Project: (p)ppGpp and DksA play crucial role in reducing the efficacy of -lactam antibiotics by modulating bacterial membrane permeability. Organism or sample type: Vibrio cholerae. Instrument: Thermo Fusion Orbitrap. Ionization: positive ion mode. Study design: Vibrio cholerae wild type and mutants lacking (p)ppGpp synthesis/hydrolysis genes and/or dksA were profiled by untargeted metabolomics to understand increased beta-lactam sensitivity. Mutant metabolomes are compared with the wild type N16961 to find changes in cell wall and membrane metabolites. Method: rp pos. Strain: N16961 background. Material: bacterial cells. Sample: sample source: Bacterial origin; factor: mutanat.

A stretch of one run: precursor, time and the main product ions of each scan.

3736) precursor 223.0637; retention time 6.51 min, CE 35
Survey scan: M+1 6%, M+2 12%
[
223.065		0.402
211.833		0.241
209.012		1.000
200.214		0.268
169.855		0.278
149.024		0.792
113.889		0.295
68.065		0.243
61.898		0.256
55.055		0.329
]

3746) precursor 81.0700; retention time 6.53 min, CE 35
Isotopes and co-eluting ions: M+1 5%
[
81.070		1.000
79.054		0.678
]

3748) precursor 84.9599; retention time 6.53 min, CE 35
[
82.363		1.000
69.513		0.876
68.402		0.820
67.382		0.741
]

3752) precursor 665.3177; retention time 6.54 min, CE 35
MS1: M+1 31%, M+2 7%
[
661.074		0.535
629.161		0.577
617.186		0.703
599.769		0.600
581.078		0.501
472.095		0.541
403.184		0.646
271.905		0.600
231.098		0.688
218.073		0.544
190.996		0.521
114.015		0.510
107.958		0.494
94.973		0.503
90.986		0.530
86.097		1.000
65.968		0.476
52.977		0.519
]

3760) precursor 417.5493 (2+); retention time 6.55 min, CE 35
[
634.032		0.078
617.228		0.065
549.976		0.062
531.965		0.098
409.046		0.064
396.910		0.090
396.546		0.122
387.539		0.149
371.418		0.062
347.555		0.072
318.898		0.103
285.128		0.082
173.535		0.116
159.059		0.071
136.062		1.000
129.102		0.061
118.935		0.072
88.022		0.075
]

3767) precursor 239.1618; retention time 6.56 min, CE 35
[
239.162		1.000
145.131		0.283
116.123		0.324
88.998		0.300
73.047		0.363
]

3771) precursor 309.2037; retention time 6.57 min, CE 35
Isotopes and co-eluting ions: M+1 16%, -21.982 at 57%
[
309.205		1.000
283.097		0.156
145.116		0.139
117.038		0.171
107.967		0.163
80.948		0.196
56.939		0.167
]

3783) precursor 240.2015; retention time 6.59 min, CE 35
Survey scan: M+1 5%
[
240.202		1.000
224.239		0.631
116.909		0.638
55.975		0.577
]

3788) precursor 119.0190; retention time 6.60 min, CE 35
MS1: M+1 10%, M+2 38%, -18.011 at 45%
[
105.003		0.946
104.983		0.914
89.999		0.903
72.948		1.000
]

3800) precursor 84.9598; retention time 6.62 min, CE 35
[
73.696		1.000
61.806		0.895
56.892		0.906
]

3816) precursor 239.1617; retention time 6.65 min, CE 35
[
239.162		1.000
224.038		0.213
159.143		0.182
149.809		0.197
99.133		0.188
82.903		0.192
78.047		0.218
]

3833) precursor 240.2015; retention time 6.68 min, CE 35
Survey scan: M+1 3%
[
233.577		0.895
129.060		0.958
122.866		0.965
80.010		0.965
75.704		0.841
75.130		0.939
67.401		0.918
59.315		0.901
58.602		0.947
52.128		0.841
50.634		1.000
]

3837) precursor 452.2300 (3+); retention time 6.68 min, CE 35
[
621.302		0.170
588.281		0.161
473.250		0.184
446.227		0.145
440.888		0.141
374.184		0.279
343.672		0.175
343.170		0.258
227.115		0.357
173.547		0.203
156.077		1.000
129.103		0.484
120.081		0.184
110.072		0.499
86.097		0.937
84.081		0.424
72.081		0.219
70.066		0.801
]

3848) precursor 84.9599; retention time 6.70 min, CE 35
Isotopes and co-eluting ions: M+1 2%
[
80.276		0.876
73.536		0.958
63.358		0.945
61.481		0.896
61.463		1.000
58.991		0.977
56.748		0.940
]

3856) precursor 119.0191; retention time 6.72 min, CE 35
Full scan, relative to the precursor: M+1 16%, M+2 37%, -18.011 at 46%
[
112.824		0.829
112.261		0.854
94.624		0.812
92.370		0.837
87.081		0.825
69.199		0.881
65.068		0.860
62.275		1.000
60.278		0.838
]

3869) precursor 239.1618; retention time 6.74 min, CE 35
[
239.162		1.000
197.129		0.411
150.968		0.324
135.934		0.312
134.139		0.338
80.067		0.312
77.074		0.334
76.014		0.393
69.070		0.353
68.914		0.291
]

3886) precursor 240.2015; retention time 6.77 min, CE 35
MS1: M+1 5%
[
240.203		1.000
170.185		0.665
150.169		0.703
66.023		0.696
]

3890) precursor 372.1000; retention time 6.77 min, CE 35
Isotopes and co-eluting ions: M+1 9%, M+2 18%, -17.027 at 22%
[
356.072		0.746
355.072		0.088
286.011		0.705
285.011		0.435
283.031		0.070
277.714		0.062
269.979		0.303
268.980		0.165
263.948		0.067
129.055		0.079
103.091		0.067
92.061		0.102
92.057		0.133
91.058		0.796
74.050		0.135
74.047		0.174
73.047		1.000
64.927		0.065
]

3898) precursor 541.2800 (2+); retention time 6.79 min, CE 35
[
835.418		0.149
541.282		0.526
533.295		0.140
532.776		0.135
532.278		0.154
481.752		0.115
420.210		0.257
301.152		0.119
285.121		0.118
247.145		0.306
219.150		0.711
186.124		0.242
129.103		0.341
120.081		1.000
120.066		0.128
86.097		0.111
84.081		0.109
72.081		0.801
]

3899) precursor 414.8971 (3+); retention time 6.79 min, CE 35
[
556.825		0.347
556.324		0.566
540.316		0.196
500.784		0.229
500.284		0.541
499.781		0.911
231.099		0.335
226.155		0.207
217.138		0.785
203.103		0.193
172.116		0.406
129.103		0.320
116.071		1.000
104.053		0.762
86.097		0.691
84.081		0.248
70.066		0.712
56.050		0.216
]

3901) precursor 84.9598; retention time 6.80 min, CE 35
[
82.914		0.855
81.785		0.853
79.163		1.000
77.317		0.894
64.669		0.921
59.512		0.836
59.381		0.853
57.310		0.831
56.203		0.823
52.410		0.879
50.112		0.862
]

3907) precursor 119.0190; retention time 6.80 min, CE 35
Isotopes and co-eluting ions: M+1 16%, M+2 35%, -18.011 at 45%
[
113.865		1.000
89.887		0.933
81.322		0.865
63.825		0.896
]

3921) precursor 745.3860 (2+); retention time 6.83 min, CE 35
[
1403.422		0.253
745.390		0.813
738.715		0.266
736.884		0.287
692.867		0.424
622.317		0.240
617.201		0.246
617.146		0.269
421.386		0.251
360.229		0.267
279.422		0.235
247.145		0.716
220.256		0.234
219.151		1.000
120.081		0.738
87.487		0.250
86.097		0.376
65.241		0.239
]

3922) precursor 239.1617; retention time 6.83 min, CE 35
[
239.163		1.000
153.917		0.287
133.907		0.337
115.920		0.330
63.891		0.326
61.888		0.288
]

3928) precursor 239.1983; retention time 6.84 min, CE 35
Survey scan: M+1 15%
[
239.199		1.000
222.839		0.112
123.044		0.105
63.972		0.115
]

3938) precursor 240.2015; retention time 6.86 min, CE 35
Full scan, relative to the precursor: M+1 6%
[
228.116		0.849
194.764		0.885
177.316		0.821
125.885		0.824
104.410		0.868
59.710		0.853
59.181		1.000
54.641		0.803
]

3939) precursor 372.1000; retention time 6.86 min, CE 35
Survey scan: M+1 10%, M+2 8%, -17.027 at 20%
[
356.072		0.666
330.926		0.055
286.011		0.667
285.011		0.363
269.980		0.213
268.979		0.127
268.001		0.069
101.060		0.098
92.061		0.073
92.057		0.105
91.058		0.927
74.050		0.131
74.047		0.140
73.047		1.000
53.040		0.060
]

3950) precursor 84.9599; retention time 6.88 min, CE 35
[
79.621		0.858
73.895		1.000
68.146		0.990
65.274		0.910
58.968		0.784
54.392		0.952
50.530		0.872
]

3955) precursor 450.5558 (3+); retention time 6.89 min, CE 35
[
1034.903		0.116
626.299		0.164
625.797		0.456
617.204		0.128
553.263		0.128
552.767		0.236
552.263		0.458
543.755		0.142
355.864		0.115
219.150		0.403
156.077		0.452
129.102		0.133
120.081		0.772
110.072		0.337
88.921		0.121
86.097		0.126
72.081		1.000
60.608		0.122
]

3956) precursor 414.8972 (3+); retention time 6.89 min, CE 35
[
1088.299		0.343
962.551		0.327
556.825		0.487
556.325		0.712
500.284		0.908
499.783		0.578
284.989		0.334
231.098		0.379
217.138		0.418
173.546		0.546
172.116		0.399
129.103		0.326
116.071		0.900
104.053		0.733
86.097		0.753
85.322		0.358
74.061		0.478
70.065		1.000
]

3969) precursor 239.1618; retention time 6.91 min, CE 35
[
239.163		1.000
236.161		0.398
208.263		0.359
162.173		0.340
94.052		0.340
81.070		0.360
]

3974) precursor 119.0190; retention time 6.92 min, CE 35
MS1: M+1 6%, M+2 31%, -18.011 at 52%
[
105.331		0.713
99.725		0.635
92.566		0.704
91.684		0.716
91.054		1.000
74.277		0.678
71.820		0.746
66.625		0.818
]

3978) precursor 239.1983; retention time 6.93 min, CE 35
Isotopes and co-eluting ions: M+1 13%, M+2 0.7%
[
239.199		1.000
192.064		0.091
184.904		0.093
168.912		0.090
149.124		0.084
59.957		0.089
]

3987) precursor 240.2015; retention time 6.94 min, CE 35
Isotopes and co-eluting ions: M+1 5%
[
240.202		1.000
181.209		0.595
163.106		0.709
146.057		0.634
117.914		0.597
54.955		0.595
]

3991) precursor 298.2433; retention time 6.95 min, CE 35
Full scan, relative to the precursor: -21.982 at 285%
[
298.244		1.000
287.846		0.115
266.095		0.112
255.105		0.097
224.816		0.097
198.950		0.115
193.240		0.113
]

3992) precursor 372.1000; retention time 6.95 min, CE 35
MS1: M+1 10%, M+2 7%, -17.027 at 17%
[
356.072		0.609
286.011		0.609
285.011		0.406
269.980		0.318
268.979		0.175
150.008		0.075
150.000		0.087
149.992		0.116
149.976		0.083
129.055		0.079
92.061		0.100
92.057		0.159
91.058		0.862
89.060		0.183
74.051		0.098
74.047		0.114
73.047		1.000
61.011		0.075
]

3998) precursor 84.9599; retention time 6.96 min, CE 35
[
79.898		0.937
74.450		1.000
72.956		0.974
72.036		0.972
58.862		0.832
56.686		0.876
52.326		0.818
]

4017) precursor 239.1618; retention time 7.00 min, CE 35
[
239.162		1.000
213.039		0.379
184.850		0.440
181.791		0.397
126.019		0.480
125.015		0.484
98.023		0.346
67.054		0.357
]

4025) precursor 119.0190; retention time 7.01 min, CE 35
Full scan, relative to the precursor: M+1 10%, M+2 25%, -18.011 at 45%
[
103.738		0.807
92.119		0.894
91.055		1.000
67.452		0.792
56.428		0.995
]

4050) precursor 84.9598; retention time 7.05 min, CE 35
[
69.370		0.803
67.875		0.986
66.214		0.864
52.374		1.000
50.852		0.776
]

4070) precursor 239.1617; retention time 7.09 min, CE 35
[
239.163		1.000
224.802		0.398
213.195		0.418
125.983		0.451
108.878		0.366
95.086		0.375
88.900		0.325
66.948		0.387
51.979		0.319
]

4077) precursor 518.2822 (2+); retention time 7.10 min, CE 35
[
955.394		0.298
617.402		0.253
600.801		0.268
436.056		0.237
398.755		0.235
299.064		0.237
218.122		0.368
217.120		0.959
185.165		0.264
173.129		0.223
150.008		0.237
149.999		0.298
149.991		0.328
149.983		0.269
86.097		0.416
84.081		0.261
72.081		0.716
70.066		1.000
]

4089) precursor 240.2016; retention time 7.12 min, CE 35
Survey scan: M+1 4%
[
219.945		0.899
212.803		0.923
199.787		0.895
117.960		0.935
90.989		0.852
54.952		1.000
]

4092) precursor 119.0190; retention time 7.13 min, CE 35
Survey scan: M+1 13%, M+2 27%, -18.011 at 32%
[
81.240		0.923
72.081		1.000
]

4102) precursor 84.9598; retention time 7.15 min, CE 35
[
62.386		0.836
60.182		0.799
58.259		0.755
58.140		0.851
57.172		0.795
51.997		0.785
51.716		1.000
]

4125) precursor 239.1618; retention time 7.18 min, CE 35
[
239.163		1.000
97.053		0.233
91.058		0.240
81.078		0.251
59.084		0.242
]

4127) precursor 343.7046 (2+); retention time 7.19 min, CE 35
[
587.336		0.127
571.340		0.262
543.347		0.195
356.988		0.094
327.216		0.235
272.176		0.198
269.926		0.101
223.846		0.100
211.120		0.192
173.536		0.140
163.312		0.098
126.028		0.102
116.071		1.000
86.097		0.338
72.081		0.814
70.066		0.857
57.216		0.094
56.050		0.159
]

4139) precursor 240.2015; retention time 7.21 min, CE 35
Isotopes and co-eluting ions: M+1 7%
[
143.579		0.855
120.351		0.770
116.833		0.864
100.813		0.932
95.418		0.796
93.815		0.862
81.542		0.813
80.997		1.000
75.394		0.869
53.457		0.896
52.406		0.876
]

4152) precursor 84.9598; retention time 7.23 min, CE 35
[
75.296		0.957
67.166		1.000
66.468		0.956
54.548		0.969
]

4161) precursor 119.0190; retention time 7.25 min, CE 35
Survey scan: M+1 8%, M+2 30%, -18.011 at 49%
[
105.677		0.929
99.487		0.975
88.491		0.955
81.849		0.977
76.192		0.969
72.259		0.959
62.488		0.903
59.434		0.948
51.106		1.000
]

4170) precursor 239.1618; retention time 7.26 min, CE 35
[
239.162		1.000
142.009		0.292
109.142		0.275
106.896		0.264
68.021		0.276
57.070		0.320
]

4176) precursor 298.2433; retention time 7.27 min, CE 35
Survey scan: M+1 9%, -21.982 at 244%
[
298.245		1.000
244.732		0.087
207.844		0.092
125.992		0.088
]

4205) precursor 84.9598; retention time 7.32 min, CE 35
[
74.315		0.779
68.733		0.792
66.444		0.896
64.863		0.785
56.823		0.679
56.016		0.739
55.743		0.917
53.552		0.772
53.400		1.000
]

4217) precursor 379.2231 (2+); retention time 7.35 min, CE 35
[
643.381		0.084
642.379		0.283
614.383		0.099
588.339		0.105
587.336		0.328
529.293		0.100
444.277		0.071
398.252		0.191
307.695		0.156
228.146		0.118
211.120		0.315
171.113		0.168
143.118		0.603
116.071		1.000
112.087		0.082
86.097		0.138
72.081		0.598
70.066		0.471
]

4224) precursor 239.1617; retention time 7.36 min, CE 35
[
239.163		1.000
166.052		0.299
160.949		0.261
134.962		0.277
51.914		0.245
]

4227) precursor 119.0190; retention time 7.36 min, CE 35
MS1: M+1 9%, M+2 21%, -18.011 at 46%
[
103.433		0.720
91.055		0.898
86.391		0.846
73.718		1.000
64.111		0.748
63.360		0.711
59.247		0.754
58.489		0.808
52.838		0.783
52.634		0.783
]

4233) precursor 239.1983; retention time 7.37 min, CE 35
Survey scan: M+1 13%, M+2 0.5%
[
239.199		1.000
216.760		0.088
113.142		0.079
82.086		0.078
59.956		0.087
]

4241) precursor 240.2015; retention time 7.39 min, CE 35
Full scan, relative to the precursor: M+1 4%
[
240.202		1.000
220.000		0.408
202.214		0.447
165.821		0.409
116.107		0.380
]

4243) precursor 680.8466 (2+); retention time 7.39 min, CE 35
[
1304.814		0.241
680.850		0.299
556.298		0.323
526.439		0.210
492.618		0.247
453.228		0.233
443.215		0.453
421.706		0.215
354.725		0.204
286.001		0.206
267.674		0.215
262.475		0.219
243.135		0.682
215.140		0.455
117.966		0.206
86.097		1.000
70.443		0.211
70.065		0.248
]

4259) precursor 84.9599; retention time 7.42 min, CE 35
[
75.435		1.000
67.329		0.800
58.158		0.777
55.807		0.794
53.616		0.862
53.060		0.863
52.890		0.851
52.418		0.939
51.645		0.826
]

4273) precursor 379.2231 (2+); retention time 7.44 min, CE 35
[
695.886		0.147
587.336		0.458
534.277		0.149
308.199		0.153
307.696		0.267
269.441		0.147
255.389		0.144
221.113		0.153
211.121		0.190
178.626		0.144
173.547		0.536
143.118		0.544
132.095		0.146
116.071		1.000
104.819		0.141
92.069		0.140
72.081		0.460
70.065		0.426
]

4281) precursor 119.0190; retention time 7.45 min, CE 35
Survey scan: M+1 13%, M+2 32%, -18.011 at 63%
[
115.740		0.960
106.349		0.854
90.315		0.910
89.266		0.879
87.111		0.860
86.967		0.932
84.541		0.863
70.263		0.962
63.718		1.000
61.320		0.816
52.948		0.778
51.619		0.801
]

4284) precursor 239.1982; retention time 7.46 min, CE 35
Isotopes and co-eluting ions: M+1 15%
[
239.199		1.000
208.889		0.100
89.060		0.102
81.926		0.092
59.943		0.097
]

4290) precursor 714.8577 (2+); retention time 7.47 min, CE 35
[
714.859		1.000
706.348		0.076
705.854		0.050
657.406		0.079
656.819		0.053
656.315		0.044
543.364		0.042
445.294		0.066
444.294		0.329
345.225		0.077
341.148		0.041
287.098		0.039
274.189		0.188
272.124		0.041
244.094		0.041
157.097		0.042
102.055		0.041
72.081		0.311
]

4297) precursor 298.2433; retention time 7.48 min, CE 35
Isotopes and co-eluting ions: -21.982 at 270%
[
298.245		1.000
284.031		0.084
246.731		0.075
237.974		0.077
236.936		0.068
183.203		0.075
86.898		0.067
70.002		0.079
61.999		0.072
]

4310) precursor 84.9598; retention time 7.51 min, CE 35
[
74.094		1.000
71.799		0.918
67.283		0.805
57.688		0.893
55.213		0.914
]

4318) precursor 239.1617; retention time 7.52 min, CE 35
[
239.163		1.000
202.246		0.260
164.045		0.293
151.938		0.263
121.163		0.244
88.994		0.248
84.960		0.265
]

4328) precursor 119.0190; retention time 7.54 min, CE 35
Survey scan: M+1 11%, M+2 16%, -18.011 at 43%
[
115.641		0.891
81.172		0.808
77.042		0.904
73.163		1.000
61.480		0.891
]

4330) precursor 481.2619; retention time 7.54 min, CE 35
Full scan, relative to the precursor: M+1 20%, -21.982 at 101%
[
481.264		1.000
443.944		0.100
435.354		0.081
177.144		0.087
155.131		0.086
129.103		0.118
86.097		0.124
81.001		0.076
69.036		0.091
61.998		0.078
]

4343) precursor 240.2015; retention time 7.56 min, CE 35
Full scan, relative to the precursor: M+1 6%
[
240.203		1.000
237.815		0.724
234.130		0.868
214.013		0.799
200.786		0.718
140.860		0.835
100.010		0.814
77.015		0.796
69.932		0.726
68.000		0.830
]

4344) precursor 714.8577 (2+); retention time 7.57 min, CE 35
[
1124.394		0.362
1041.178		0.451
834.813		0.347
714.861		1.000
570.615		0.334
482.777		0.357
467.838		0.354
444.294		0.606
436.476		0.357
230.090		0.385
223.396		0.348
186.092		0.342
184.441		0.352
168.182		0.351
125.991		0.343
107.967		0.323
72.081		0.378
54.285		0.317
]

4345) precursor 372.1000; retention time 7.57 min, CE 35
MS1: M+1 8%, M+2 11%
[
356.072		0.657
337.882		0.106
286.011		0.737
285.011		0.397
269.979		0.116
268.979		0.175
222.745		0.105
196.967		0.122
143.161		0.095
129.054		0.117
92.061		0.101
92.057		0.147
91.058		1.000
88.046		0.094
74.050		0.113
74.047		0.171
73.047		0.986
]

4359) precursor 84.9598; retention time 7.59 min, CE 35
[
72.326		1.000
69.782		0.966
64.293		0.962
61.210		0.944
]

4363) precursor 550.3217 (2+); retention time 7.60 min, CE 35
[
888.492		0.060
887.484		0.131
788.418		0.199
676.339		0.076
675.335		0.171
560.306		0.158
550.323		0.105
312.229		0.240
301.115		0.070
241.083		0.072
214.164		0.061
213.161		0.848
185.166		1.000
173.546		0.101
129.103		0.098
101.071		0.091
86.097		0.758
72.081		0.736
]
